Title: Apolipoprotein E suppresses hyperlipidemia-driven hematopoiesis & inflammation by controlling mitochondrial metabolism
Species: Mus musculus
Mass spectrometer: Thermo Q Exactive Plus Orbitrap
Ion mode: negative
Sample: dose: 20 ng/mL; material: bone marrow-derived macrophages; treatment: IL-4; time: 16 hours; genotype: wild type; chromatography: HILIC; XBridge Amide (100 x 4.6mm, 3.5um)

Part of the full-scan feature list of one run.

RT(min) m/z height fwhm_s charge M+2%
12.48 201.052 1.0e5 12 - -
12.50 194.906 1.3e6 7 - -
12.50 115.004 1.3e6 7 - -
12.50 333.060 9.8e5 9 1 -
12.50 233.067 7.5e5 5 - -
12.50 112.041 7.4e5 7 - -
12.50 190.018 7.0e5 7 - -
12.50 145.014 6.0e5 7 - -
12.50 187.025 6.0e5 17 - -
12.50 217.072 5.6e5 9 - -
12.50 201.041 4.8e5 7 - -
12.50 261.062 4.5e5 5 - -
12.50 168.991 4.0e5 9 - -
12.50 245.067 3.7e5 7 - -
12.50 174.947 3.5e5 17 - -
12.50 175.061 3.5e5 7 - -
12.50 177.041 3.2e5 7 - -
12.50 143.035 3.1e5 15 - -
12.50 247.083 2.9e5 5 - -
12.50 215.056 2.3e5 5 - -
12.50 635.126 2.3e5 9 1 -
12.50 195.906 2.1e5 7 - -
12.50 141.193 2.0e5 8 - -
12.50 259.083 1.6e5 5 - -
12.50 159.067 1.5e5 9 - -
12.50 298.923 9.8e4 10 - -
12.50 272.883 9.4e4 7 - -
12.50 155.009 8.6e4 52 - -
12.50 99.045 8.6e4 9 - -
12.50 218.013 8.2e4 22 - -
12.50 535.038 5.9e4 7 - -
12.53 136.892 1.0e6 8 - -
12.53 200.945 8.8e5 12 - -
12.53 194.937 5.5e5 15 - -
12.53 135.895 4.1e5 7 - -
12.53 239.023 3.2e5 7 - -
12.53 216.919 3.2e5 12 - -
12.53 273.038 3.0e5 10 - -
12.53 235.046 3.0e5 7 - -
12.53 260.874 2.4e5 8 - -
